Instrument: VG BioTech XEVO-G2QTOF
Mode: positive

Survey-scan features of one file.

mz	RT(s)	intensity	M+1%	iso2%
116.068	117	1.7e2	-	-
169.977	117	1.6e2	-	-
157.052	117	1.6e2	-	-
205.068	117	1.3e2	-	-
325.139	118	7.2e2	-	-
178.085	118	6.6e2	-	-
129.054	118	4.8e2	-	-
128.949	118	4.1e2	-	-
170.079	118	3.0e2	-	-
265.152	118	2.5e2	-	-
193.099	118	1.3e2	-	-
184.059	119	6.1e2	-	-
346.112	119	5.8e2	-	-
193.067	119	5.2e2	-	-
415.101	119	4.4e2	-	-
291.089	119	3.5e2	-	-
186.954	119	2.6e2	-	-
151.036	119	2.3e2	-	-
216.082	119	2.2e2	-	-
110.018	119	1.4e2	-	-
180.061	119	1.3e2	-	-
183.065	119	8.0e2	-	-
165.053	119	5.2e2	-	-
137.058	119	4.4e2	-	-
140.031	119	3.0e2	-	-
291.077	119	2.8e2	-	-
277.081	119	1.8e2	-	-
166.048	119	1.7e2	-	-
171.994	119	1.6e2	-	-
259.074	120	7.3e2	-	-
302.089	120	7.2e2	-	-
198.079	120	5.2e2	-	-
150.054	120	4.6e2	-	-
353.086	120	4.3e2	-	-
257.161	120	1.3e2	-	-
352.130	121	7.4e2	-	-
163.086	121	7.2e2	-	-
131.067	121	1.3e2	-	-
192.067	124	3.4e2	-	-
464.239	124	3.2e2	-	-
353.133	124	2.9e2	-	-
146.058	124	2.5e2	-	-
147.063	124	2.4e2	-	-
95.049	124	2.3e2	-	-
313.092	124	1.8e2	-	-
400.150	125	7.3e2	-	-
127.039	125	4.9e2	-	-
163.058	125	4.7e2	-	-
233.980	125	4.7e2	-	-
528.212	125	3.8e2	-	-
101.022	125	2.9e2	-	-
85.028	125	2.7e2	-	-
97.027	125	2.2e2	-	-
230.112	125	1.9e2	-	-
111.043	125	1.7e2	-	-
237.087	125	5.7e2	-	-
166.071	125	4.5e2	-	-
530.191	125	3.1e2	-	-
190.143	125	1.9e2	-	-
172.095	125	1.8e2	-	-
125.060	125	1.8e2	-	-
174.969	125	1.6e2	-	-
253.117	125	1.6e2	-	-
149.022	125	1.4e2	-	-
605.235	126	5.1e2	30	-
209.044	126	2.0e2	-	-
192.103	126	2.0e2	-	-
195.109	126	1.7e2	-	-
154.990	126	1.5e2	-	-
193.094	126	1.4e2	-	-
153.054	127	6.0e2	-	-
200.089	127	5.7e2	-	-
180.103	127	3.0e2	-	-
184.131	127	2.8e2	-	-
109.027	127	2.7e2	-	-
386.141	127	2.0e2	-	-
349.094	127	1.9e2	-	-
167.070	127	1.8e2	-	-
141.057	127	1.3e2	-	-
286.139	127	6.5e2	-	-
88.112	127	4.4e2	-	-
352.229	127	3.4e2	-	-
172.098	127	1.6e2	-	-
138.093	128	6.8e2	-	-
195.066	128	3.6e2	-	-
281.110	128	2.8e2	-	-
171.992	128	1.6e2	-	-
203.076	128	1.3e2	-	-
99.078	128	1.2e2	-	-
138.090	129	8.0e2	-	-
127.070	129	7.6e2	-	-
345.145	129	6.1e2	-	-
150.072	129	3.9e2	-	-
190.103	129	3.8e2	-	-
186.952	129	2.4e2	-	-
460.211	129	2.3e2	-	-
169.981	129	1.7e2	-	-
197.077	129	1.4e2	-	-
144.103	129	3.8e2	-	-
169.048	129	3.3e2	-	-
313.089	129	2.9e2	34	-
254.133	129	2.4e2	-	-
209.097	129	2.1e2	-	-
131.075	129	1.5e2	-	-
361.153	129	1.3e2	-	-
361.131	129	1.3e2	-	-
411.068	131	5.0e2	-	-
371.098	131	3.3e2	-	-
157.049	131	3.2e2	-	-
197.046	131	3.0e2	-	-
337.091	131	2.8e2	-	-
426.028	131	2.5e2	-	-
533.202	131	2.0e2	-	-
289.082	131	1.6e2	-	-
656.133	131	1.4e2	-	-
110.021	131	1.2e2	-	-
139.038	131	7.7e2	-	-
458.160	131	4.9e2	-	-
353.091	131	4.4e2	-	-
678.194	131	2.5e2	-	-
206.117	131	1.6e2	-	-
468.053	131	1.3e2	-	-
259.127	132	5.1e2	-	-
328.194	132	3.9e2	-	-
156.062	132	1.8e2	-	-
129.054	132	3.0e2	-	-
443.159	132	2.9e2	-	-
181.044	132	2.8e2	-	-
95.047	132	1.6e2	-	-
374.195	132	1.4e2	-	-
225.085	133	5.3e2	-	-
467.047	133	2.1e2	-	-
169.977	133	2.0e2	-	-
413.187	133	2.0e2	-	-
316.135	133	1.8e2	-	-
153.126	133	1.3e2	-	-
532.206	134	5.0e2	-	-
206.049	134	5.0e2	-	-
371.144	134	3.8e2	-	-
84.043	134	2.5e2	-	-
154.088	134	1.8e2	-	-
152.078	134	1.7e2	-	-
147.044	135	8.4e2	-	-
746.179	135	7.3e2	-	-
145.050	135	5.0e2	-	-
315.124	135	5.0e2	-	-
293.111	135	2.4e2	-	-
198.076	135	2.3e2	-	-
383.029	135	2.2e2	-	-
85.030	135	2.2e2	-	-
158.081	135	1.8e2	-	-
383.049	135	1.6e2	-	-
147.060	135	1.4e2	-	-
382.033	135	8.7e2	-	-
340.108	135	3.3e2	-	-
353.086	135	2.9e2	-	-
97.029	135	2.8e2	-	-
199.062	135	2.4e2	-	-
200.093	135	2.2e2	-	-
139.073	135	2.2e2	-	-
142.084	135	2.2e2	-	-
527.165	135	1.7e2	-	-
289.090	136	7.8e2	-	-
107.048	136	3.3e2	-	-
305.072	136	2.8e2	-	-
163.093	136	2.1e2	-	-
171.995	136	1.5e2	-	-
135.067	137	8.2e2	-	-
237.084	137	7.3e2	-	-
530.194	137	7.1e2	-	-
131.049	137	5.8e2	-	-
145.086	137	3.2e2	-	-
362.147	137	2.7e2	-	-
136.076	137	2.2e2	-	-
158.072	139	7.2e2	-	-
240.125	139	2.4e2	-	-
394.171	140	7.9e2	-	-
221.080	140	5.6e2	-	-
416.109	140	4.5e2	-	-
324.228	140	3.7e2	-	-
127.075	140	3.7e2	-	-
323.115	140	1.9e2	-	-
233.982	140	1.7e2	-	-
449.227	141	4.1e2	-	-
430.051	141	2.5e2	-	-
316.081	141	2.2e2	-	-
155.073	141	1.6e2	-	-
233.986	141	1.5e2	-	-
183.064	142	8.2e2	-	-
356.153	142	7.6e2	-	-
195.065	142	4.8e2	-	-
109.064	142	4.3e2	-	-
358.084	142	2.8e2	-	-
393.097	142	2.2e2	-	-
164.104	142	1.9e2	-	-
153.051	142	1.7e2	-	-
221.092	143	3.0e2	-	-
556.213	143	2.4e2	-	-
210.074	143	1.7e2	-	-
252.109	143	1.5e2	-	-
